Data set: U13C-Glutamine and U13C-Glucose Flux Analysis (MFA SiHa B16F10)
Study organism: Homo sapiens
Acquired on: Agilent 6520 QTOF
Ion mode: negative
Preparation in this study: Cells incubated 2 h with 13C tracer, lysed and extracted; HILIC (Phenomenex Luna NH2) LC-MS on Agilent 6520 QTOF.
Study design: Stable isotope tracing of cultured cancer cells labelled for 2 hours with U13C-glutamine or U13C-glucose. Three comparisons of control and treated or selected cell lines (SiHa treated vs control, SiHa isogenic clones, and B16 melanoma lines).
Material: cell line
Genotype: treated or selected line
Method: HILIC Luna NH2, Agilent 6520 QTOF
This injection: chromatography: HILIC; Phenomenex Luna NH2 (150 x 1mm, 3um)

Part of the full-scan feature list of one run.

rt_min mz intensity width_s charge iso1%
13.51 146.046 4.1e4 18 1 19
13.51 148.053 2.3e4 18 - -
13.51 168.028 1.9e4 20 - -
13.51 150.060 8.7e3 17 - -
13.79 540.053 1.5e4 22 1 20
13.81 562.035 9.5e3 22 1 21
13.81 545.070 6.6e3 21 1 19
13.82 662.100 8.3e3 25 1 27
13.84 228.932 8.1e3 92 1 4
13.87 188.939 2.2e4 90 - -
13.91 294.903 1.0e4 97 - -
14.14 122.968 9.3e3 55 - -
14.16 156.953 5.1e3 122 1 10
14.17 116.963 8.6e3 193 - -
14.24 194.940 6.1e3 222 - -
14.49 122.975 6.6e3 20 - -
14.52 96.971 5.0e3 23 - -
14.57 168.043 1.5e4 22 1 7
14.57 242.080 1.2e4 22 - -
14.57 182.059 6.1e3 21 1 10
15.01 119.035 2.3e4 4 - -
15.01 1040.038 7.3e3 4 1 24
15.09 372.022 5.3e3 28 - -
15.14 272.089 2.4e4 21 - -
15.14 350.041 1.7e4 27 - -
15.14 366.015 9.4e3 28 - -
15.14 657.123 8.7e3 17 1 31
15.14 128.036 5.3e3 16 - -
15.14 679.105 5.1e3 17 1 31
15.16 306.077 5.7e5 20 1 13
15.16 328.059 7.0e4 24 1 14
15.16 635.142 1.6e4 16 1 34
15.16 310.089 1.2e4 20 - -
15.16 143.047 6.4e3 22 1 9
15.16 311.093 5.7e3 21 - -
15.19 344.033 1.8e4 26 1 17
15.19 309.085 1.5e4 20 - -
15.31 526.165 4.3e4 20 1 30
15.36 375.031 8.1e3 17 1 28
15.37 353.049 2.1e5 19 1 22
15.47 454.111 6.4e3 21 1 26
15.51 309.105 6.0e3 12 - -
15.52 307.111 6.5e4 16 - -
15.52 373.083 5.9e3 17 1 22
15.54 308.106 1.4e4 8 - -
15.54 333.091 1.3e4 15 1 20
15.56 333.092 1.2e4 20 1 22
15.56 229.135 1.1e4 18 1 20
15.57 289.102 7.0e4 17 1 18
15.57 371.048 5.8e3 18 - -
15.59 507.056 6.6e3 17 1 27
15.66 189.053 5.2e3 14 - -
15.67 231.064 8.6e3 9 - -
15.69 174.956 5.6e3 115 - -
15.76 147.031 6.5e3 20 1 17
15.77 232.012 1.1e4 17 - -
15.77 161.046 6.1e3 14 - -
15.79 210.030 1.4e4 18 - -
15.79 193.032 5.3e3 13 - -
15.81 115.052 1.8e4 24 - -
15.81 112.042 6.8e3 29 - -
15.82 78.961 4.7e3 17 - -
15.84 248.974 6.5e3 90 - -
15.84 343.976 4.8e3 8 - -
15.89 117.019 1.2e4 18 - -
15.91 613.135 1.7e4 14 - -
15.92 136.026 1.6e4 20 - -
15.94 137.028 6.4e3 27 - -
15.94 118.017 5.5e3 20 - -
15.96 115.005 1.0e4 21 - -
15.99 133.016 4.2e4 19 - -
15.99 135.022 1.8e4 21 - -
15.99 644.031 8.6e3 20 - -
15.99 650.045 6.1e3 20 - -
15.99 636.078 4.7e3 15 - -
16.01 628.056 1.5e4 18 1 23
16.01 134.019 8.9e3 20 - -
16.01 619.119 5.1e3 25 - -
16.02 606.074 5.5e4 24 1 21
16.04 612.094 2.3e4 24 - -
16.04 614.103 1.7e4 25 - -
16.04 611.090 1.6e4 24 - -
16.04 302.535 7.8e3 22 2 22
16.04 617.111 5.7e3 24 - -
16.06 634.076 5.5e3 19 - -
16.09 593.050 2.3e4 19 1 16
16.09 598.066 6.7e3 18 1 30
16.09 631.009 6.2e3 18 - -
16.12 609.029 1.7e4 18 - -
16.12 578.091 1.0e4 20 1 41
16.14 571.068 1.1e5 20 1 14
16.14 565.048 1.4e4 21 1 23
16.14 285.033 7.2e3 20 - -
16.14 568.061 6.3e3 19 - -
16.14 615.037 5.1e3 6 - -
16.16 570.066 1.1e4 21 - -
16.17 576.085 3.0e4 21 1 27
16.17 425.081 2.2e4 18 1 20
16.17 575.081 6.2e3 20 - -
16.17 305.044 5.1e3 26 - -
16.17 236.988 5.1e3 15 - -
16.19 174.017 2.1e4 16 - -
16.19 234.029 5.8e3 15 - -
16.19 333.091 5.8e3 12 - -
16.19 255.114 5.5e3 12 1 22
16.19 574.079 4.9e3 21 - -
16.21 329.971 7.4e3 16 1 23
16.22 216.981 1.1e4 14 1 12
16.22 251.994 6.3e3 12 - -
16.24 171.007 5.1e3 15 - -
16.26 334.864 4.9e3 20 - -
16.29 174.945 8.2e3 8 - -
16.29 274.894 5.8e3 23 1 19
16.29 96.965 5.1e3 14 - -
16.31 252.912 9.9e3 8 - -
16.31 118.943 8.0e3 18 - -
16.31 134.917 5.8e3 18 - -
16.32 259.022 5.9e3 19 - -
16.36 290.870 6.7e3 19 - -
16.37 265.043 1.3e4 23 - -
16.37 288.950 6.3e3 11 - -
16.41 401.006 8.3e3 12 1 18
16.41 424.033 4.7e3 17 - -
16.44 323.029 5.3e4 18 1 12
16.44 328.046 2.1e4 18 1 31
16.44 322.045 1.3e4 19 - -
16.44 330.052 7.7e3 18 - -
16.49 351.073 9.2e3 20 1 31
16.52 368.036 5.2e3 18 - -
16.54 346.056 5.5e4 18 1 14
16.59 384.011 4.8e3 18 - -
16.64 155.947 5.6e3 29 - -
16.81 232.924 1.9e4 43 - -
16.91 370.020 5.7e3 15 1 21
16.92 306.076 4.9e4 30 1 14
16.94 435.119 1.0e4 22 1 20
16.96 263.005 1.1e4 29 - -
16.96 633.127 5.0e3 22 - -
16.97 611.144 3.9e4 19 1 30
16.97 305.067 1.0e4 18 2 27
16.97 308.079 5.7e3 30 1 29
16.97 649.100 5.5e3 26 - -
17.06 330.896 1.2e4 16 1 16
17.07 216.928 1.0e4 23 - -
17.07 176.940 8.2e3 22 - -
17.09 312.890 2.5e4 20 1 18
17.09 252.924 2.2e4 21 - -
17.09 352.856 7.6e3 30 - -
17.09 236.906 7.3e3 16 1 9
17.11 174.947 7.2e4 27 - -
17.11 194.939 8.8e3 40 - -
17.11 96.970 6.1e3 26 - -
17.11 254.918 5.9e3 16 - -
17.12 372.855 8.0e3 22 1 20
17.12 156.941 4.7e3 30 - -
17.14 234.913 4.0e4 22 - -
17.14 390.863 7.9e3 17 - -
17.14 78.960 6.0e3 33 - -
17.14 198.919 5.0e3 25 - -
17.16 294.882 1.2e4 21 - -
17.21 232.914 1.5e4 13 - -
17.26 261.072 5.8e3 11 1 18
17.27 247.057 1.3e4 10 1 14
17.27 350.849 8.4e3 38 - -
17.27 229.046 6.2e3 10 1 16
17.32 194.907 5.0e4 14 - -
17.34 272.879 2.5e4 14 1 19
17.34 195.906 9.6e3 14 - -
17.34 176.896 8.0e3 14 1 20
17.36 362.051 8.4e3 20 - -
17.36 196.913 5.6e3 13 - -
17.37 116.929 8.7e3 15 1 14
17.61 347.040 8.7e3 20 1 15
17.61 194.938 6.2e3 25 - -
17.82 220.888 5.8e3 128 - -
17.86 295.986 5.3e3 18 - -
17.92 236.865 4.9e3 45 - -
18.09 196.037 1.4e4 18 - -
18.11 193.027 4.2e4 18 - -
18.11 194.030 2.1e4 18 - -
18.12 197.039 4.9e3 18 - -
18.14 191.020 5.1e4 18 1 23
18.14 195.034 1.8e4 20 - -
18.41 188.904 5.9e3 176 - -
18.41 194.939 5.8e3 23 - -
18.46 132.937 1.0e4 266 - -
18.49 248.870 6.3e3 194 - -
18.51 440.133 1.5e4 22 1 28
18.57 402.012 7.8e3 20 - -
18.57 236.863 5.1e3 125 - -
18.74 402.996 1.5e4 20 1 13
18.74 408.012 6.2e3 20 1 34
18.77 440.951 5.1e3 19 - -
18.87 426.022 6.6e4 20 1 14
18.87 431.039 1.1e4 19 1 33
18.87 346.056 5.6e3 19 1 16
18.87 503.998 4.7e3 20 - -
18.89 463.978 1.7e4 20 - -
18.91 448.003 6.7e3 20 1 17
19.02 114.927 5.5e3 210 - -
